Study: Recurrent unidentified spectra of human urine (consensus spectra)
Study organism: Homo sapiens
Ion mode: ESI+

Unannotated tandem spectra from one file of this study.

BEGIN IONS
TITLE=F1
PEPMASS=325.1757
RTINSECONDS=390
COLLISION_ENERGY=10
116.0693 1
222.9892 1
266.1017 1
267.0172 1
280.0491 1
284.9899 1
298.0593 1
325.1755 100
END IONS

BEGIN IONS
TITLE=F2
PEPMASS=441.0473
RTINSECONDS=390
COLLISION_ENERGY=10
252.9779 1
270.9894 1
366.0157 2
381.0103 1
397.0592 1
423.0366 1
441.0480 100
END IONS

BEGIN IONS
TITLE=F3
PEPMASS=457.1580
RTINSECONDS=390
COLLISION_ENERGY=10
219.1338 2
274.0921 3
292.1026 3
376.1310 5
457.1576 100
END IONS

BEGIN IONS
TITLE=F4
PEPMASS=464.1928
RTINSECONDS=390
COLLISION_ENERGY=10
204.0871 1
274.0926 2
292.1028 1
428.0128 1
429.0114 1
464.1925 100
END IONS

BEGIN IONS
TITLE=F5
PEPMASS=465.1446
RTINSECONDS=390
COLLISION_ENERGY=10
186.0762 4
204.0866 9
219.1343 12
231.8348 4
274.0923 100
275.0952 8
292.1026 47
293.2182 4
375.1112 4
384.1173 41
422.2141 8
424.0655 6
459.4126 4
465.1462 33
END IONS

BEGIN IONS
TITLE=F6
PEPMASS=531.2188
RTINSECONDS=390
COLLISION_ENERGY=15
142.1228 2
160.1334 100
163.0390 4
196.0608 5
328.0969 8
400.2390 2
END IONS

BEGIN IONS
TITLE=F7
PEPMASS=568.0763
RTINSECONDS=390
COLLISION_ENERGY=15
189.0875 2
261.0058 5
263.9959 4
302.0093 3
339.0173 5
361.9971 2
374.0331 10
380.0070 70
392.0435 100
398.0181 7
419.0271 7
550.0667 2
568.0757 36
END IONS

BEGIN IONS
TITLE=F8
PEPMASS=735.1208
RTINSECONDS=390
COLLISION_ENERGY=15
99.9530 3
116.9200 3
178.2271 10
201.9158 3
350.0193 4
383.0554 22
402.4890 3
410.0399 45
484.0565 3
511.0070 3
557.7458 3
559.0889 100
573.3382 3
669.0710 3
END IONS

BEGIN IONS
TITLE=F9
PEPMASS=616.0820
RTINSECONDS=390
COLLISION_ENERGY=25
121.0287 3
196.0607 3
244.9964 3
251.9805 27
263.0063 3
269.9911 100
320.0278 3
396.0591 10
422.0372 2
440.0493 96
441.0458 3
END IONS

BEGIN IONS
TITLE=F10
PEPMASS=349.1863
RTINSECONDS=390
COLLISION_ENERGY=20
114.0009 2
117.9186 1
149.1021 1
215.7975 1
228.0450 1
252.0181 3
270.0292 2
274.7357 1
280.0482 2
280.2890 1
292.9556 2
310.9271 1
349.1841 100
END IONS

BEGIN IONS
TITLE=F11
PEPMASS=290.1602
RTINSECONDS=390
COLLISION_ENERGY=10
77.0058 1
94.0324 2
129.0549 1
231.0866 2
246.0250 1
290.1600 100
END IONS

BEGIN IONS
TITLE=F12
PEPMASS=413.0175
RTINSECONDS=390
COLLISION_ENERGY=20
162.0552 34
237.0737 13
237.9910 19
254.9931 21
256.0013 13
265.1550 17
273.0045 20
293.0090 15
297.0045 100
309.0046 40
324.9994 52
333.0054 16
351.0155 19
413.0165 34
END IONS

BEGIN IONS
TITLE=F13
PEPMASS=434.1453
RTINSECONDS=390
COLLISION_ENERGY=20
71.0855 2
85.1012 2
178.2286 2
209.0118 4
258.1126 100
434.1441 50
END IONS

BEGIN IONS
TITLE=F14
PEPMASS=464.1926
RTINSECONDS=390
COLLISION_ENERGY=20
219.1342 1
252.9791 1
267.9908 1
269.9910 1
270.1494 2
274.0928 2
288.1237 1
288.1599 8
374.0653 1
401.9593 1
464.1922 100
END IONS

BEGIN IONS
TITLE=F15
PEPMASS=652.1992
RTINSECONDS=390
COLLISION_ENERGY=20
114.0664 10
120.9191 2
121.0281 3
161.8911 2
166.0860 4
196.0605 16
235.1075 11
281.1133 100
299.7100 2
315.1499 3
430.9044 3
475.9939 4
534.9590 2
573.6024 2
END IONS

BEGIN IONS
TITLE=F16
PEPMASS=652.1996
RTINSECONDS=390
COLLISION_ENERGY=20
79.9644 3
136.0114 3
136.0482 4
188.0876 3
196.0606 19
235.1078 12
272.7773 3
281.1134 100
281.2951 3
301.8493 3
357.9457 3
425.7206 3
475.9977 4
521.2559 3
END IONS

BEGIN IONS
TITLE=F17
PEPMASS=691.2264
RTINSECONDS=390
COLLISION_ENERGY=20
204.0860 3
312.1166 100
488.1484 26
691.2283 17
END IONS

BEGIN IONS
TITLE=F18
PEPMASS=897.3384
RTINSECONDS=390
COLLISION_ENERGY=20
63.0602 3
173.2130 4
178.2287 7
230.9326 3
271.8142 3
325.8808 3
388.1213 4
393.0360 4
444.1950 6
606.2485 100
633.8913 3
731.2986 4
827.9793 3
884.5711 3
END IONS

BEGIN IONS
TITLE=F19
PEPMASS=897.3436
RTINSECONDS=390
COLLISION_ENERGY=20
84.8816 5
94.1028 4
186.9292 4
365.7736 4
388.1221 6
427.4727 5
444.1961 7
477.8102 5
606.2484 100
606.4053 5
645.0957 5
660.7194 4
815.7388 4
862.6849 5
END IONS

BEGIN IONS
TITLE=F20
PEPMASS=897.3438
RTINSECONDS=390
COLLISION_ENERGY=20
204.0868 2
388.1216 5
444.1953 6
476.1383 2
606.2488 100
END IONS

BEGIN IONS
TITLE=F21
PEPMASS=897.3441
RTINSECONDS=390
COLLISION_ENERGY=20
348.0691 3
388.1211 5
444.1961 6
476.1370 3
606.2484 100
END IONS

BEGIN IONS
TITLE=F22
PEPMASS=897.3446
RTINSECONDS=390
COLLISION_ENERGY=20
77.0524 3
178.2270 9
210.8013 3
348.0698 6
372.9892 3
388.1228 6
444.1961 6
468.2069 3
476.1407 3
606.2487 100
638.5449 3
642.9023 3
673.6138 3
808.1012 3
END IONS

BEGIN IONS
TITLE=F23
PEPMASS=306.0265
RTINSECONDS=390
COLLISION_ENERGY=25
132.0447 6
159.9933 100
174.0089 5
177.0485 21
178.0039 13
198.0201 4
202.0040 31
202.0152 9
220.0145 18
245.9935 21
263.0205 11
264.0046 79
288.9994 4
306.0267 20
END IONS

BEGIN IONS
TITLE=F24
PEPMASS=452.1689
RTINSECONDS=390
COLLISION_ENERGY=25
100.1122 100
114.0660 5
123.0447 3
162.0553 3
184.0525 30
220.0729 4
222.0433 4
276.0861 5
276.1216 25
276.1380 19
276.1597 6
343.1404 3
438.2293 3
452.1689 16
END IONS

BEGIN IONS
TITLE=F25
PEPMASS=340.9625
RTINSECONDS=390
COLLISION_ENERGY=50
56.9647 4
67.0541 4
85.0284 5
90.9476 4
114.0660 3
138.9841 7
141.0222 3
152.9996 6
156.9946 100
157.9977 3
158.9738 6
175.0051 9
199.0052 3
200.9846 5
END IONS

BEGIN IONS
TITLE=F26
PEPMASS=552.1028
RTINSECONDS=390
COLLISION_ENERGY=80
56.9650 49
84.9598 13
139.0068 7
141.0224 100
144.9810 20
159.0330 52
162.9914 16
178.0179 24
180.0333 29
185.0124 9
196.0283 14
198.0438 11
206.0125 13
224.0231 22
END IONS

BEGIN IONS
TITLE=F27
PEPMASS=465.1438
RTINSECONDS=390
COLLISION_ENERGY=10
64.0161 6
148.0609 5
204.0869 7
219.1340 19
274.0923 100
275.0948 12
292.1026 45
312.8007 6
324.8423 5
362.8243 5
384.1173 38
422.2126 9
429.0117 6
465.1439 44
END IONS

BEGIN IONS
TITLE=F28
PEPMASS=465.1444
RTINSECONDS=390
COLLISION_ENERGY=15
64.9549 3
167.0340 8
204.0865 13
216.8270 4
219.1336 20
274.0921 100
275.0954 10
292.1029 34
384.1180 5
406.0433 5
420.0582 11
422.2124 4
429.0098 5
465.1506 8
END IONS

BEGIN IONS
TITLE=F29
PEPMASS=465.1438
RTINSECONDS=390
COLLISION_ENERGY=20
126.0549 8
167.0338 12
186.0758 10
197.0447 15
204.0865 14
219.1342 37
232.0817 7
256.0812 8
274.0923 100
275.0956 9
289.0691 8
292.1033 28
420.0589 26
421.0623 9
END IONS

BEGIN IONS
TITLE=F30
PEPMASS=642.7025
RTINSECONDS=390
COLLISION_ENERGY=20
121.0287 15
196.0609 100
197.0640 6
219.1338 6
274.0945 6
292.1033 11
376.1322 11
421.0529 5
424.0600 10
447.9955 6
457.1589 74
457.6588 23
467.0073 23
485.0206 8
END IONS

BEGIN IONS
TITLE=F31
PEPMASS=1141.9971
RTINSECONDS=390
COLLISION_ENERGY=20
186.0872 8
188.1033 9
189.0871 100
243.1090 25
257.1244 10
260.1243 11
269.1244 10
286.1509 16
296.1347 15
314.1466 34
386.1669 16
445.2043 10
514.2249 22
702.3049 11
END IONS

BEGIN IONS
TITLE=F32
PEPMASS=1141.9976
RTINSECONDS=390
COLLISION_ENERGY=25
186.0871 11
189.0871 100
242.1127 12
243.1089 37
257.1241 13
260.1233 9
269.1247 10
286.1504 11
296.1350 11
314.1456 17
368.1559 9
386.1674 21
400.1461 14
514.2254 22
END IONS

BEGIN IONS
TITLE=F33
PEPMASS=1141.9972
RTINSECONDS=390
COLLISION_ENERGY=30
86.0602 19
171.0760 13
186.0875 23
189.0871 100
240.0978 14
243.1085 54
257.1243 18
258.1083 13
269.1244 12
368.1566 16
386.1672 27
400.1455 18
486.2306 13
514.2256 14
END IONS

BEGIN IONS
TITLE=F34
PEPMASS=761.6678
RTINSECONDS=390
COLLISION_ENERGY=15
178.2262 3
189.0872 100
190.0911 7
314.1465 4
END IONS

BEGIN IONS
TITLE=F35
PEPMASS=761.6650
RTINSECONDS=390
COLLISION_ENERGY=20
86.0601 4
189.0871 100
190.0905 4
243.1088 2
314.1469 3
END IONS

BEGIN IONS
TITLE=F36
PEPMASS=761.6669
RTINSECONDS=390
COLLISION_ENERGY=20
86.0600 5
189.0871 100
190.0903 9
199.1792 2
236.0039 2
243.1089 3
314.1459 4
383.2736 2
411.1031 2
443.1893 2
480.5367 2
485.9547 2
599.8308 2
END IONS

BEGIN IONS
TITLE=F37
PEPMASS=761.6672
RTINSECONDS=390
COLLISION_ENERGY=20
86.0602 4
189.0871 100
190.0905 8
243.1092 3
314.1451 5
END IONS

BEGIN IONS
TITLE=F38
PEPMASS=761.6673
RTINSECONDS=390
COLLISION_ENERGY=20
86.0603 4
163.1745 2
169.1022 2
189.0871 100
190.0905 5
243.1091 2
286.1516 2
314.1462 6
383.8422 2
564.2076 2
573.2394 2
625.9006 2
667.0347 2
694.7580 2
END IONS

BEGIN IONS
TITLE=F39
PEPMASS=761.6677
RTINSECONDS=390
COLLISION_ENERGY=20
86.0602 4
189.0872 100
190.0910 6
314.1468 5
386.1682 2
514.2281 2
END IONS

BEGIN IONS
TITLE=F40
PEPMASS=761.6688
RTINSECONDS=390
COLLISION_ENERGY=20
86.0601 5
189.0871 100
190.0904 4
243.1093 3
314.1471 4
END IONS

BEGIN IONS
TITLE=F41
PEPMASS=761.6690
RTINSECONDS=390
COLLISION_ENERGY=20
86.0601 3
178.2258 4
189.0872 100
190.0908 5
314.1454 2
END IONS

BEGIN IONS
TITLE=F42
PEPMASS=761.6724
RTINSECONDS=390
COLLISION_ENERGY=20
86.0600 4
189.0872 100
190.0907 8
286.1503 2
314.1455 4
END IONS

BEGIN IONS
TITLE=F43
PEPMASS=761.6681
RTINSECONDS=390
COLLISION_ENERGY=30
86.0603 21
171.0765 4
186.0873 5
188.1030 3
189.0872 100
190.0907 5
242.1136 4
243.1088 8
257.1246 3
269.1246 4
314.1473 3
386.1688 5
400.1474 2
443.1902 3
END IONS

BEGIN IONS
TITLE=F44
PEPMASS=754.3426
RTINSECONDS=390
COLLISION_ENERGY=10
209.1112 6
218.9995 6
223.9705 6
348.0699 6
384.7747 6
410.6708 6
443.1641 6
523.4567 6
537.1186 6
575.1268 6
578.0580 27
579.0585 11
661.4226 6
754.3414 100
END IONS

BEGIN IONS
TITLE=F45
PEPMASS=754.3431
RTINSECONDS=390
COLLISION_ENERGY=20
111.0381 3
129.1023 3
178.2279 9
187.1080 6
192.8763 3
348.0695 4
368.4491 3
383.0053 7
386.3266 3
402.0271 3
408.7111 3
578.0591 9
579.0580 4
754.3426 100
END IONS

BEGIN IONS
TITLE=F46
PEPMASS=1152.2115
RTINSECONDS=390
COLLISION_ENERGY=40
178.2269 15
215.9970 11
234.0076 40
252.0184 100
270.0288 40
294.0298 19
309.0403 10
312.0396 6
354.0286 12
372.0398 12
380.9689 5
429.0619 9
844.0298 4
1119.0544 5
END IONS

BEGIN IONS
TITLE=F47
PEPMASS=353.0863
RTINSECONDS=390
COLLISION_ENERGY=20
60.9937 2
109.0017 2
114.0663 4
159.0422 34
177.0743 5
177.1026 2
199.0214 6
248.0352 3
249.0235 3
266.0448 5
329.3241 4
335.0506 3
335.0744 100
353.0851 5
END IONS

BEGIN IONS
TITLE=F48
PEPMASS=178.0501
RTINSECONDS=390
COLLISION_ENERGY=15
121.0287 1
178.0502 100
END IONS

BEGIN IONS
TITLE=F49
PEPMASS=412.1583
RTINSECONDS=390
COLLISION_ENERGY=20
89.0712 3
161.0747 65
165.0549 4
216.0804 12
234.0911 17
273.1271 6
282.0946 100
291.1375 2
315.0163 2
327.0178 2
394.1472 38
412.1597 3
END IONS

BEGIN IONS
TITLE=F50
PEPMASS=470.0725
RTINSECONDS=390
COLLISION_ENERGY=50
70.0651 12
117.0850 11
176.0018 17
190.0175 12
194.0122 27
208.0283 34
215.9967 18
226.0385 20
234.0073 69
252.0180 100
267.0176 8
270.0286 38
356.7354 7
426.1879 7
END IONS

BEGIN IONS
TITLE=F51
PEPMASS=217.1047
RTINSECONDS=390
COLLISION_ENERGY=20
217.1049 100
END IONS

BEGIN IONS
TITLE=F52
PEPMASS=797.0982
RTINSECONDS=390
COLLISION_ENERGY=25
196.0607 6
249.9800 46
267.9906 66
307.0015 11
310.0012 6
325.0121 13
326.0115 8
351.9907 12
370.0012 67
388.0119 4
401.0436 3
426.0121 17
427.0226 4
445.0332 100
END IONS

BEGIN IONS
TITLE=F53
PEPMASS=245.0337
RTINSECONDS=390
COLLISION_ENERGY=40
56.9650 12
116.9849 4
117.0853 4
123.0121 4
131.0006 6
134.9591 3
141.0226 100
152.9697 4
159.0332 56
185.0126 4
193.9902 7
220.9929 5
227.1224 3
245.0339 7
END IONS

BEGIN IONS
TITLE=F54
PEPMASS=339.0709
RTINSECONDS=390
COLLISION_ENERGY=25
163.0385 100
339.0705 2
END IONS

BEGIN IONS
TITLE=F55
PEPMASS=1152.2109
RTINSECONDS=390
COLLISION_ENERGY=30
234.0076 14
252.0185 49
270.0290 19
280.0132 4
291.0292 5
294.0290 50
309.0398 6
312.0393 11
322.0238 15
350.0193 24
354.0287 18
372.0399 24
410.0403 18
429.0612 100
END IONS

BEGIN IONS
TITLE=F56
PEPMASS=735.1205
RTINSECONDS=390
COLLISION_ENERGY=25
234.0078 9
252.0184 28
270.0289 11
294.0290 32
304.0134 10
322.0238 15
350.0188 16
382.0449 20
383.0556 100
401.0661 13
410.0400 19
484.0557 10
541.0775 9
559.0877 25
END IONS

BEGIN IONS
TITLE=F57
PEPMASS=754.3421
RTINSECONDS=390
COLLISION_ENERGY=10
578.0592 8
579.0579 3
754.3412 100
END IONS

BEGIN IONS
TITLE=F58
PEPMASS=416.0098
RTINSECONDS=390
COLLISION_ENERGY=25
120.0034 6
240.0246 30
240.0871 5
275.9984 9
281.9879 15
299.9985 100
318.0091 71
327.9935 14
330.0090 5
346.0040 25
359.0540 5
370.0043 6
370.0698 9
388.0143 14
END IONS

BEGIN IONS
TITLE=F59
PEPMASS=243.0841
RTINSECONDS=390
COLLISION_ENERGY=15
84.0810 2
86.0965 1
156.9948 2
219.9785 1
225.1234 1
243.0844 100
END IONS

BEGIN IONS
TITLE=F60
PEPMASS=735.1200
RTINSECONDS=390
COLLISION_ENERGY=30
234.0076 21
252.0182 76
270.0288 33
276.0182 23
294.0288 49
304.0130 21
322.0236 23
326.0338 15
350.0186 12
364.0341 9
382.0449 22
383.0554 100
401.0660 11
484.0557 13
END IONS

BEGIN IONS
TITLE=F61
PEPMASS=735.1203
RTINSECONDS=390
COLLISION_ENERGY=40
206.0128 9
215.9971 10
224.0234 19
234.0076 37
248.0233 10
252.0183 100
266.0337 7
270.0288 55
276.0182 26
294.0289 22
300.0546 9
322.0237 8
326.0341 12
383.0553 8
END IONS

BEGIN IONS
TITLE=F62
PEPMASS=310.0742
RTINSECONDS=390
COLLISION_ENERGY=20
207.1131 7
229.1099 5
230.1177 100
310.0743 30
END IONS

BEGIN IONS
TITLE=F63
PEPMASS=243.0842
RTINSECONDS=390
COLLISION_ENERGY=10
84.0810 1
156.9949 1
219.9786 1
225.1235 1
243.0844 100
END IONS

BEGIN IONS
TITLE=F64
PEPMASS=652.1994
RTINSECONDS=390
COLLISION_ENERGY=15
196.0607 17
235.1079 3
281.1135 100
END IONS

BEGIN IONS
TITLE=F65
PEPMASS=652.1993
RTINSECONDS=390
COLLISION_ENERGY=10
196.0606 12
281.1135 100
372.0931 2
END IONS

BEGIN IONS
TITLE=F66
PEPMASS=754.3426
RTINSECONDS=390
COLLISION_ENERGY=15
578.0601 7
579.0586 1
754.3418 100
END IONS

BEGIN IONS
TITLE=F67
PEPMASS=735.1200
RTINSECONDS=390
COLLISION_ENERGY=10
383.0554 5
410.0398 25
428.0503 2
559.0876 100
586.0724 2
735.1200 6
END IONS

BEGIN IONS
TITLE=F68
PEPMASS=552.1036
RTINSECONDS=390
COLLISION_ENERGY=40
141.0226 7
159.0331 3
206.0128 6
215.9972 4
224.0235 9
227.0231 34
234.0078 4
245.0337 100
248.0235 7
263.0443 9
276.0183 13
294.0290 5
304.0133 3
376.0708 3
END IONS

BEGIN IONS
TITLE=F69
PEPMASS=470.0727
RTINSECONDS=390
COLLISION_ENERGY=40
194.0128 3
208.0286 6
215.9972 4
218.9958 2
226.0390 4
234.0078 33
252.0184 100
270.0290 41
270.9892 2
280.0134 4
294.0284 4
END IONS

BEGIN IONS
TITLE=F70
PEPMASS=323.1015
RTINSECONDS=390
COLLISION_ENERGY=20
233.0699 7
277.0962 100
END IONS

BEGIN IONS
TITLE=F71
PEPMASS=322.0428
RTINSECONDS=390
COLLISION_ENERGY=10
84.9596 5
129.0537 100
271.0326 6
281.0169 15
289.0430 4
299.0274 66
305.0836 17
317.0378 30
END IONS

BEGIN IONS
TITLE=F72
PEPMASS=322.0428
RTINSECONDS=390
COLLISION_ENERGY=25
84.9595 38
102.9699 3
129.0537 100
238.0117 2
256.0220 11
271.0327 32
281.0169 11
289.0431 31
299.0275 41
317.0377 15
END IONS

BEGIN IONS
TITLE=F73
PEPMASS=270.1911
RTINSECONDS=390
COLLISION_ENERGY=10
89.0595 3
133.0857 5
229.9870 3
239.1489 100
240.1522 7
247.9978 4
270.1912 16
END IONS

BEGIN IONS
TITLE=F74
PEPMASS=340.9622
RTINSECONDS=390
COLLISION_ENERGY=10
166.0859 2
242.9949 18
245.0331 2
259.9974 1
261.0055 60
262.0084 4
298.9747 2
300.0167 2
300.8350 1
316.9632 3
316.9854 2
317.0813 5
317.8652 2
340.9620 100
END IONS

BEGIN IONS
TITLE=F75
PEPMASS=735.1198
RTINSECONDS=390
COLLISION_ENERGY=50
190.0177 7
194.0125 17
206.0125 26
208.0281 25
215.9969 26
224.0231 41
226.0387 14
234.0075 67
248.0233 13
252.0180 100
270.0285 34
276.0178 18
282.0436 11
300.0543 16
END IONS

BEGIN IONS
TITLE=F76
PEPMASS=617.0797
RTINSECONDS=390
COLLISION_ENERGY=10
429.0109 7
440.0498 7
441.0480 100
END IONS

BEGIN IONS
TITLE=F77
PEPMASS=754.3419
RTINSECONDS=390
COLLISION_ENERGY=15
178.2268 3
383.0048 25
384.0054 4
402.0263 8
403.0258 3
410.0401 15
429.0111 8
577.0601 6
578.0589 93
579.0582 46
754.3415 100
END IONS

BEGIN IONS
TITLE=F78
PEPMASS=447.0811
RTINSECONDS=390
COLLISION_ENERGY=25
211.0572 3
227.0224 52
245.0331 100
246.0364 5
259.0491 8
259.9962 4
263.0438 7
277.0593 3
313.0231 4
339.0386 5
341.0178 4
357.0856 6
385.0805 4
387.0599 5
END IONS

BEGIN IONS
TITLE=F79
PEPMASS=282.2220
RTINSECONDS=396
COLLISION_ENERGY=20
282.2219 100
END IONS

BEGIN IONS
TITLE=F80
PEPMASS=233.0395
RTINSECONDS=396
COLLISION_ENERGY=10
139.0510 3
168.9804 2
186.9912 4
191.9833 1
191.9960 2
192.0328 1
204.0077 1
205.0014 1
207.0616 2
209.9526 1
210.0070 6
210.9506 2
215.0229 1
233.0398 100
END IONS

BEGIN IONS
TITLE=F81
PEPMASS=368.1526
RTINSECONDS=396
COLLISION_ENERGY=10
174.0384 1
182.1173 1
192.0652 1
235.1076 1
263.1027 2
350.1352 1
368.1526 100
END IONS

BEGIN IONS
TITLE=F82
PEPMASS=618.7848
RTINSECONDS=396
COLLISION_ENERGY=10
70.9895 6
86.1190 6
112.0836 4
138.0218 7
172.1328 11
274.9468 6
383.1873 6
434.8327 6
440.0497 7
474.1689 6
493.1061 5
618.7836 100
END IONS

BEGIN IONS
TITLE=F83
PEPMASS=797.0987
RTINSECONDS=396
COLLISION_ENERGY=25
54.0329 4
196.0609 9
249.9798 32
267.9908 65
307.0022 9
325.0130 12
326.0110 6
351.9912 13
370.0017 67
401.0428 5
426.0129 15
445.0338 100
455.2257 4
728.6316 4
END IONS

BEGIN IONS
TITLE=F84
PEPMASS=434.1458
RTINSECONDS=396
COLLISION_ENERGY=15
111.9272 1
151.0389 2
164.8323 1
172.1331 3
178.2148 2
258.0777 1
258.1126 61
271.9617 4
285.9883 1
349.0657 1
391.8048 2
434.1443 100
END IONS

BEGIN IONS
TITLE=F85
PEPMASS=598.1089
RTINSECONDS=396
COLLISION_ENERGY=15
114.1427 2
128.1114 2
250.8801 2
312.6940 2
410.0400 6
422.0765 100
431.9705 2
468.1309 2
486.2400 2
519.7559 2
521.1439 2
549.7396 3
END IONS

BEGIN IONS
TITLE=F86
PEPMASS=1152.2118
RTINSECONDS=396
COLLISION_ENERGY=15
178.2271 2
184.9481 2
196.0605 6
210.0085 2
294.0277 2
394.0758 2
410.0405 44
428.0504 7
429.0612 100
448.4539 2
605.0930 33
END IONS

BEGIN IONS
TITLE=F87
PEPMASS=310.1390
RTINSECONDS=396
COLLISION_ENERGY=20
120.0809 9
207.1130 100
223.0166 7
223.1078 11
224.0007 12
230.1175 37
235.1080 7
238.0389 5
249.9803 4
256.0499 10
266.0228 6
267.9904 4
282.0287 22
300.0392 25
END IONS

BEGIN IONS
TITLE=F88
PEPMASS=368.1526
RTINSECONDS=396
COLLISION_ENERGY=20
169.0317 2
174.0385 4
182.1173 51
183.1208 3
192.0650 3
200.1279 1
235.1076 6
304.1544 5
320.1492 2
368.1526 100
END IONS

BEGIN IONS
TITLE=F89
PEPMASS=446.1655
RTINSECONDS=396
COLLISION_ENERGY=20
73.9072 5
109.8615 6
115.0253 5
151.0393 9
195.0657 14
233.0701 11
235.0971 100
269.9926 6
282.0293 7
300.0408 9
348.0212 7
368.2652 5
376.0623 6
431.4781 5
END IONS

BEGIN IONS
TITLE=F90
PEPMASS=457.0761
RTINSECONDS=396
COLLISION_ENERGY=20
187.0028 37
195.0080 10
205.0135 18
213.0185 7
214.9978 41
233.0084 100
247.0245 11
275.0188 64
293.0295 14
299.0566 30
337.0239 8
354.0154 7
355.0340 14
416.0158 33
END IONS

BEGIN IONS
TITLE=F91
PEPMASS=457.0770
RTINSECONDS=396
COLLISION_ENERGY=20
151.0390 11
187.0028 33
195.0081 9
205.0133 29
214.9975 44
233.0084 100
247.0244 15
275.0193 68
293.0298 15
299.0569 30
317.0661 13
337.0230 10
355.0345 18
416.0166 32
END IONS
